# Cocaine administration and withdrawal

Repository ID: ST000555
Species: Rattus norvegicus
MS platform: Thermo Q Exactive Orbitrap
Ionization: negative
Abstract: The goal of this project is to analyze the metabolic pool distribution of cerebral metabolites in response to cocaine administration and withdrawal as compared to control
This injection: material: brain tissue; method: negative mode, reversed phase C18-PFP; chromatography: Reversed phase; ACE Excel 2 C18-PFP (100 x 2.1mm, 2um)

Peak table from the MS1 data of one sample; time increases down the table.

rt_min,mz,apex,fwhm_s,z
2.17,938.1,5.3e3,4,-
2.18,630.7,3.1e4,3,-
2.18,551.2,2.3e4,2,-
2.18,724.0,2.3e4,2,1
2.18,339.4,2.0e4,2,-
2.18,552.2,1.8e4,3,-
2.18,301.0,1.7e4,2,-
2.18,783.2,1.6e4,3,-
2.18,655.3,1.2e4,3,1
2.18,349.2,1.1e4,3,-
2.18,505.1,1.0e4,3,-
2.18,562.1,1.0e4,2,-
2.18,654.3,9.6e3,2,-
2.18,948.1,9.1e3,3,-
2.18,857.2,8.4e3,3,-
2.18,502.2,8.3e3,2,-
2.18,520.2,8.0e3,5,-
2.18,999.6,6.9e3,4,-
2.18,744.2,6.5e3,5,-
2.18,653.3,6.2e3,2,-
2.18,856.0,6.2e3,3,-
2.18,673.2,6.1e3,3,-
2.18,527.2,6.1e3,3,-
2.18,769.3,5.9e3,3,-
2.18,444.1,5.8e3,3,-
2.18,239.1,5.6e3,5,-
2.18,324.2,5.5e3,3,-
2.18,885.4,5.4e3,2,1
2.18,794.1,5.4e3,4,-
2.19,241.2,3.6e4,2,1
2.19,445.0,2.0e4,2,-
2.19,563.0,1.0e4,2,-
2.19,926.3,6.9e3,5,1
2.19,897.1,6.5e3,3,-
2.19,516.3,6.3e3,1,-
2.19,583.1,6.1e3,5,-
2.19,281.2,6.1e3,5,-
2.19,258.1,2.8e4,2,1
2.19,260.1,1.2e4,2,-
2.19,420.2,9.1e3,3,1
2.19,760.1,6.4e3,2,-
2.20,288.2,1.3e4,2,-
2.20,904.6,7.2e3,2,-
2.21,998.1,5.4e3,3,-
2.22,830.2,3.1e4,2,1
2.22,297.1,1.5e4,2,1
2.22,654.1,1.5e4,1,-
2.22,854.1,1.1e4,2,1
2.22,868.1,7.1e3,4,-
2.22,419.2,5.4e3,3,-
2.23,735.2,1.7e4,2,1
2.23,378.2,1.5e4,2,-
2.23,737.3,1.0e4,2,1
2.23,396.2,9.3e3,3,-
2.23,757.2,7.0e3,3,1
2.23,392.1,6.6e3,3,1
2.23,940.3,6.1e3,3,-
2.23,454.2,6.0e3,4,-
2.23,832.9,5.8e3,2,-
2.23,416.2,2.4e4,2,-
2.23,417.3,1.2e4,2,-
2.23,773.1,8.2e3,2,1
2.23,574.1,7.1e3,2,-
2.23,461.2,7.0e3,4,-
2.23,217.1,6.7e3,2,-
2.24,651.0,1.5e4,2,-
2.24,380.2,7.9e3,3,1
2.24,458.1,7.7e3,2,-
2.24,791.2,5.6e3,3,-
2.25,608.0,3.0e4,2,1
2.25,782.4,1.3e4,2,-
2.25,607.3,1.1e4,2,-
2.25,605.9,1.1e4,3,-
2.25,717.1,5.9e3,3,1
2.26,367.1,1.3e4,2,1
2.26,271.1,9.8e3,2,-
2.26,521.3,8.5e3,2,-
2.26,793.4,6.2e3,2,-
2.26,333.0,5.3e3,2,-
2.26,455.1,1.7e4,3,1
2.26,282.2,1.2e4,2,-
2.26,192.1,1.1e4,2,-
2.26,411.2,8.2e3,2,-
2.26,285.1,5.6e3,3,-
2.27,713.2,7.5e3,3,-
2.27,176.1,6.4e3,4,-
2.28,784.2,2.7e4,2,1
2.28,450.3,2.0e4,3,1
2.28,712.5,1.5e4,2,1
2.28,723.9,7.4e3,2,-
2.28,810.1,6.7e3,3,-
2.29,862.7,1.4e4,4,1
2.29,806.2,7.0e3,4,1
2.30,384.2,6.0e3,2,-
2.30,827.0,1.2e4,4,-
2.31,550.3,1.3e4,2,-
2.31,287.1,7.3e3,2,-
2.31,417.3,7.0e3,3,-
2.31,795.2,6.2e3,3,-
2.32,253.1,9.8e3,2,-
2.32,299.1,9.6e3,2,1
2.32,398.1,8.8e3,2,-
2.32,376.2,7.7e3,3,1
2.32,608.2,6.2e3,2,-
2.32,658.9,5.9e3,3,-
2.32,717.0,5.8e3,2,-
2.33,258.1,3.2e4,2,1
2.33,233.1,1.4e4,2,1
2.33,617.0,1.1e4,2,-
2.34,740.3,5.8e3,9,-
2.34,477.2,2.9e4,2,1
2.34,715.3,9.9e3,2,1
2.34,861.5,9.9e3,3,-
2.35,972.0,7.0e3,5,1
2.35,666.1,5.9e3,3,1
2.36,122.0,3.2e4,2,1
2.36,707.3,7.8e3,4,1
2.37,248.0,2.1e4,2,1
2.37,330.2,1.2e4,2,1
2.37,729.3,1.0e4,7,1
2.37,718.5,7.0e3,2,-
2.37,204.0,7.0e3,2,-
2.38,394.2,9.9e3,2,1
2.38,326.1,8.4e3,4,-
2.38,272.1,8.2e3,2,1
2.38,468.1,6.7e3,2,-
2.38,719.1,6.5e3,3,-
2.38,310.1,5.9e3,2,-
2.38,389.1,3.3e4,2,1
2.38,765.5,3.2e4,2,-
2.38,383.3,8.7e3,2,-
2.38,325.1,6.2e3,2,-
2.39,444.2,3.7e4,2,1
2.39,766.2,1.6e4,2,-
2.39,354.1,1.6e4,2,1
2.39,466.2,7.5e3,2,1
2.39,793.6,5.9e3,5,-
2.39,648.2,5.6e3,3,-
2.40,269.1,3.3e4,2,1
2.40,458.1,8.2e3,2,1
2.41,463.3,1.0e4,2,1
2.41,863.0,8.9e3,4,-
2.41,919.6,6.8e3,3,-
2.42,322.1,3.1e4,2,1
2.42,260.1,2.4e4,2,-
2.42,572.1,2.0e4,4,1
2.42,370.2,1.6e4,2,1
2.42,728.9,9.2e3,3,1
2.42,567.2,8.4e3,2,-
2.42,792.9,7.2e3,2,-
2.42,165.0,6.8e3,5,-
2.42,327.2,5.6e3,3,-
2.43,192.0,2.7e4,2,1
2.43,288.2,7.0e3,2,-
2.43,448.9,6.3e3,2,-
2.43,862.0,6.2e3,4,-
2.44,580.2,9.3e3,2,-
2.44,831.4,6.7e3,2,1
2.44,261.2,6.1e3,3,-
2.44,253.1,5.5e3,3,-
2.45,891.2,6.7e3,2,-
2.45,879.7,2.0e4,2,1
2.45,275.2,1.3e4,2,1
2.46,227.2,7.9e3,4,-
2.46,457.1,6.7e3,2,-
2.46,468.1,6.0e3,2,-
2.47,273.1,1.2e4,2,1
2.47,446.2,1.1e4,2,1
2.48,417.3,9.4e3,2,1
2.49,914.5,7.1e3,5,-
2.49,916.0,5.8e3,5,1
2.49,915.6,9.4e3,3,1
2.50,884.6,3.4e4,2,1
2.50,450.3,1.1e4,2,1
2.51,884.2,1.9e4,4,-
2.51,351.1,1.6e4,2,1
2.51,245.2,9.0e3,2,-
2.51,896.7,6.6e3,4,-
2.51,404.4,6.1e3,2,-
2.51,913.2,5.5e3,2,-
2.51,926.9,5.5e3,4,-
2.51,906.8,5.5e3,1,-
2.52,823.1,3.4e4,3,-
2.52,126.1,1.7e4,2,-
2.52,954.3,1.2e4,3,1
2.52,862.7,1.1e4,2,1
2.52,370.2,8.4e3,2,-
2.52,279.1,7.2e3,2,-
2.53,975.8,8.3e3,2,-
2.53,844.6,7.7e3,3,1
2.53,284.2,6.0e3,8,-
2.54,221.1,1.2e4,3,1
2.54,834.2,1.1e4,5,-
2.54,214.1,8.5e3,2,-
2.54,833.3,8.4e3,3,-
2.54,974.9,7.4e3,4,-
2.54,144.0,2.0e4,2,-
2.54,661.4,9.1e3,2,-
2.54,549.2,5.7e3,3,-
2.55,427.3,7.0e3,2,-
2.55,662.0,6.1e3,4,1
2.55,926.0,5.6e3,3,-
2.56,915.2,2.4e4,2,-
2.56,762.7,5.8e3,6,-
2.56,989.5,5.5e3,4,-
2.57,576.2,1.3e4,4,1
2.57,389.2,9.7e3,2,-
2.57,990.3,7.0e3,3,-
2.58,729.1,1.5e4,2,1
2.58,115.1,1.4e4,7,-
2.58,215.1,1.0e4,3,-
2.58,265.2,7.7e3,2,1
2.58,259.1,5.8e3,2,-
2.58,828.7,8.4e3,3,-
2.58,302.2,7.5e3,3,-
2.58,486.2,7.4e3,4,-
2.58,454.1,5.8e3,6,-
2.59,840.1,7.3e3,1,-
2.59,512.1,5.5e3,5,-
2.60,829.0,1.4e4,3,1
2.60,500.5,8.8e3,5,-
2.60,478.2,5.6e3,5,-
2.61,436.2,1.8e4,3,-
2.61,851.2,1.0e4,3,1
2.61,453.7,8.1e3,3,-
2.61,500.2,7.2e3,6,-
2.61,789.9,5.9e3,3,-
2.62,271.1,1.4e4,2,1
2.62,422.1,3.4e4,5,-
2.62,424.1,1.7e4,6,1
2.62,869.2,1.6e4,2,1
2.62,288.2,1.3e4,2,-
2.62,826.1,7.3e3,3,-
2.62,123.0,6.8e3,1,-
2.62,880.7,6.3e3,3,-
2.62,945.1,6.0e3,3,1
2.62,891.3,5.3e3,4,-
2.63,751.1,3.6e4,2,1
2.63,194.1,2.1e4,2,1
2.63,766.7,8.6e3,3,1
2.64,754.9,2.5e4,2,-
2.64,411.2,1.3e4,2,1
2.64,837.4,8.2e3,3,-
2.65,610.2,8.2e3,2,-
2.65,793.1,7.5e3,3,-
2.65,627.8,6.2e3,2,-
2.65,226.2,9.2e3,23,-
2.65,892.5,6.6e3,3,-
2.65,793.5,5.4e3,4,-
2.66,887.3,2.0e4,3,1
2.66,973.2,9.3e3,7,-
2.67,973.6,8.1e3,5,-
2.67,897.6,7.4e3,4,-
2.67,972.8,6.4e3,3,-
2.67,915.2,5.7e3,5,-
2.67,916.2,5.4e3,4,-
2.68,944.2,7.5e3,3,-
2.69,932.5,9.8e3,3,-
2.69,271.2,8.9e3,2,-
2.69,875.2,1.7e4,3,-
2.69,922.8,6.7e3,3,-
2.69,562.2,6.0e3,2,1
2.69,760.9,5.6e3,3,-
2.70,916.7,2.1e4,4,-
2.70,571.4,1.5e4,2,1
2.70,471.3,8.9e3,2,1
2.70,951.3,7.9e3,3,1
2.70,522.2,6.1e3,5,-
2.71,399.3,7.1e3,4,-
2.72,801.0,1.6e4,4,-
2.72,837.1,9.2e3,2,1
2.72,846.2,6.6e3,5,-
2.72,871.2,6.0e3,2,-
2.72,869.1,5.7e3,4,-
2.72,872.3,5.5e3,2,-
2.73,415.2,2.0e4,2,-
2.73,815.0,1.4e4,2,1
2.73,588.0,1.2e4,3,1
2.73,417.3,6.5e3,3,1
2.73,304.1,7.1e3,2,1
2.73,610.2,6.0e3,3,-
2.74,242.1,2.6e4,2,1
2.75,378.1,1.8e4,2,-
2.75,467.2,9.7e3,2,-
2.75,781.1,8.9e3,3,-
2.75,380.2,8.3e3,2,1
2.75,462.1,7.6e3,2,-
2.75,631.3,7.0e3,3,-
2.76,800.8,3.5e4,3,1
2.76,922.2,3.1e4,3,1
2.76,823.1,1.8e4,2,1
2.76,230.2,1.6e4,2,1
2.76,520.1,8.4e3,5,-
2.76,867.3,7.5e3,3,-
2.76,920.8,6.0e3,2,-
2.76,372.3,5.9e3,2,-
2.76,793.3,5.8e3,5,1
2.76,847.4,5.6e3,6,1
2.77,422.2,3.7e4,2,1
2.77,780.7,1.0e4,4,-
2.77,845.2,1.0e4,3,-
2.77,444.2,7.8e3,14,-
2.77,840.2,6.9e3,7,-
2.77,934.2,6.4e3,3,-
2.77,425.2,1.2e4,2,-
2.77,970.1,6.5e3,4,-
2.79,305.1,9.6e3,2,-
2.79,370.2,7.7e3,2,-
2.79,786.2,5.4e3,2,-
2.80,861.0,1.2e4,3,1
2.80,413.3,8.5e3,3,-
2.81,410.3,2.6e4,2,1
2.81,265.1,2.4e4,2,1
2.81,931.4,1.6e4,2,1
2.81,839.2,1.2e4,2,-
2.81,747.4,6.9e3,3,-
2.82,379.2,1.8e4,2,-
2.82,263.2,8.3e3,2,-
2.82,869.1,7.4e3,3,-
2.82,996.1,6.2e3,4,-
2.83,750.1,1.7e4,2,1
2.83,996.8,8.9e3,3,1
2.83,492.5,8.5e3,2,-
2.83,229.1,8.2e3,2,-
2.83,606.9,7.5e3,3,-
2.83,574.3,6.2e3,2,-
2.84,522.1,1.8e4,5,1
2.84,953.3,1.3e4,2,-
2.84,515.3,1.2e4,2,-
2.84,524.2,8.9e3,3,1
2.86,206.0,2.0e4,2,1
2.86,939.4,1.2e4,3,1
2.86,950.9,5.4e3,4,-
2.86,699.1,3.1e4,2,1
2.86,240.2,7.2e3,4,-
2.86,858.3,6.7e3,4,-
2.87,441.2,2.8e4,2,1
2.87,899.1,1.7e4,2,-
2.87,340.3,1.5e4,2,1
2.87,350.2,1.5e4,3,-
2.87,853.2,1.3e4,2,1
2.87,786.4,1.2e4,4,-
2.87,543.3,1.1e4,3,-
2.87,300.2,9.9e3,3,-
2.87,437.0,9.6e3,3,-
2.87,495.2,8.6e3,2,-
2.87,439.2,7.9e3,1,-
2.87,267.2,6.6e3,3,-
2.87,919.5,5.8e3,3,-
2.87,238.1,5.6e3,2,-
2.87,550.0,5.5e3,2,-
2.88,639.9,3.1e4,2,-
2.88,622.2,2.8e4,3,1
2.88,838.9,2.7e4,2,1
2.88,494.6,1.6e4,2,-
2.88,881.3,9.5e3,3,1
2.88,959.4,8.5e3,2,-
2.88,871.2,8.3e3,1,-
2.88,550.9,8.2e3,3,-
2.88,866.0,7.5e3,3,-
2.88,675.8,7.3e3,3,1
2.88,388.2,7.0e3,2,-
2.88,497.0,7.0e3,1,-
2.88,169.1,6.9e3,3,-
2.88,688.8,6.8e3,2,-
2.88,718.0,5.7e3,4,-
2.88,864.7,5.5e3,4,-
2.88,851.1,5.4e3,3,-
2.88,642.0,2.5e4,2,1
2.88,859.1,2.5e4,2,1
2.88,330.2,2.3e4,3,1
2.88,862.9,1.5e4,2,1
2.88,624.1,1.2e4,2,1
2.88,960.2,9.9e3,3,-
2.88,332.2,9.5e3,2,-
2.88,318.2,8.6e3,3,-
2.88,938.1,8.4e3,3,-
2.88,717.2,6.8e3,4,-
2.88,613.0,6.8e3,3,-
2.88,694.2,6.7e3,3,-
2.88,661.4,6.7e3,5,-
2.88,798.1,6.4e3,3,-
2.88,982.9,5.5e3,4,-
2.88,667.4,5.4e3,4,-
2.89,181.1,3.6e4,2,1
2.89,328.3,3.4e4,2,1
2.89,619.3,3.3e4,2,-
2.89,843.0,2.0e4,2,1
2.89,183.0,1.8e4,2,-
2.89,786.0,1.3e4,4,-
2.89,861.0,1.2e4,2,-
2.89,643.9,1.1e4,2,-
2.89,984.9,1.1e4,2,-
2.89,856.6,1.0e4,3,-
2.89,658.0,9.0e3,2,1
2.89,980.3,8.6e3,3,-
2.89,870.2,8.4e3,2,-
2.89,916.1,7.8e3,3,1
2.89,705.1,7.2e3,2,-
2.89,660.1,7.2e3,2,-
